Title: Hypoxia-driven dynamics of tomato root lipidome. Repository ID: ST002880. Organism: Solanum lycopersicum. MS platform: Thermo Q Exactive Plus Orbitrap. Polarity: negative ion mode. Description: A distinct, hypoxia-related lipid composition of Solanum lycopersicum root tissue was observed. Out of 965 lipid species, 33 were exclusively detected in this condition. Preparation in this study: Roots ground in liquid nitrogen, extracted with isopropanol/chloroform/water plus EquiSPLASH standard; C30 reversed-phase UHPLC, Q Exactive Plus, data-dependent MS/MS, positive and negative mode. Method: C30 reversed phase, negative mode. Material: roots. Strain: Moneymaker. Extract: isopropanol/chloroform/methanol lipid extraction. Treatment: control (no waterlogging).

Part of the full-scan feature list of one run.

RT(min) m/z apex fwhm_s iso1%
1.23 295.191 1.0e5 16 -
1.23 112.946 9.6e4 11 -
1.23 367.085 8.7e4 10 -
1.23 411.148 7.0e4 19 -
1.23 154.062 6.4e4 10 -
1.26 243.033 2.6e5 10 -
1.26 132.899 2.1e5 37 -
1.26 137.891 1.9e5 13 -
1.26 312.769 1.9e5 8 -
1.26 278.025 1.6e5 13 -
1.26 303.973 1.3e5 8 -
1.26 174.828 1.2e5 8 -
1.26 158.909 9.7e4 18 -
1.29 135.894 4.6e5 35 -
1.29 179.891 2.0e5 11 -
1.29 314.766 1.5e5 10 -
1.29 115.915 1.3e5 5 -
1.29 322.798 1.1e5 13 -
1.29 277.875 1.1e5 24 -
1.29 132.867 7.8e4 16 -
1.29 213.113 6.5e4 49 -
1.29 135.901 6.5e4 22 -
1.31 148.938 1.5e5 11 -
1.31 215.084 1.5e5 8 -
1.31 144.978 8.6e4 21 -
1.31 150.888 8.3e4 29 -
1.31 295.867 8.1e4 27 -
1.31 300.031 4.9e4 10 -
1.34 249.149 4.2e5 24 16
1.34 237.149 2.2e5 24 -
1.34 151.988 1.6e5 132 -
1.34 426.138 1.4e5 10 -
1.34 312.145 8.9e4 17 -
1.37 112.988 1.0e5 46 -
1.37 163.039 7.3e4 22 -
1.37 193.034 7.2e4 38 -
1.37 105.018 4.9e4 11 -
1.39 430.164 3.7e5 6 21
1.39 334.166 2.9e5 26 -
1.39 661.347 2.1e5 14 -
1.39 293.870 1.7e5 30 -
1.39 134.896 9.5e4 24 -
1.39 555.153 8.4e4 18 -
1.39 530.089 7.3e4 14 -
1.39 116.886 6.3e4 14 -
1.39 173.008 6.3e4 32 -
1.42 100.924 4.1e5 27 -
1.42 115.878 1.8e5 24 -
1.45 293.212 1.5e5 26 -
1.45 275.169 5.7e4 24 -
1.47 239.067 2.0e5 22 -
1.47 144.928 1.1e5 16 -
1.47 157.122 1.0e5 16 -
1.47 112.989 9.7e4 8 -
1.47 197.856 9.6e4 30 -
1.47 299.776 9.5e4 18 -
1.47 256.164 7.6e4 17 -
1.47 401.881 5.8e4 11 -
1.50 265.163 2.5e5 8 -
1.50 148.938 1.6e5 233 -
1.50 182.988 1.5e5 143 -
1.50 265.291 1.5e5 21 -
1.50 265.129 1.2e5 8 -
1.50 509.164 8.6e4 22 -
1.50 158.982 7.5e4 11 -
1.50 532.306 7.2e4 8 -
1.50 301.075 6.3e4 18 -
1.50 255.054 6.2e4 10 -
1.50 416.024 5.9e4 11 -
1.53 302.046 4.4e5 16 14
1.53 365.073 3.6e5 11 -
1.53 312.172 2.6e5 32 -
1.53 359.208 2.2e5 24 -
1.53 115.959 1.7e5 19 -
1.53 277.145 1.4e5 21 -
1.53 229.181 1.0e5 30 -
1.53 267.197 9.7e4 19 -
1.53 144.915 8.8e4 11 -
1.53 293.140 8.5e4 19 -
1.53 158.968 7.4e4 22 -
1.53 346.073 5.6e4 13 -
1.55 130.928 3.9e5 25 -
1.55 258.057 1.1e5 11 -
1.55 112.981 9.3e4 6 -
1.55 176.912 8.2e4 8 -
1.55 286.051 7.9e4 14 -
1.55 253.181 6.5e4 29 -
1.55 162.930 6.2e4 22 -
1.55 103.930 5.9e4 76 -
1.55 114.018 5.8e4 33 -
1.55 124.039 4.9e4 13 -
1.58 417.876 1.7e5 27 -
1.58 323.223 6.2e4 10 -
1.61 540.118 1.8e5 26 -
1.61 213.910 1.6e5 22 -
1.61 241.913 5.3e4 18 -
1.61 116.921 5.0e4 16 -
1.63 147.920 4.0e5 454 -
1.63 257.908 2.1e5 10 -
1.63 115.923 2.0e5 38 -
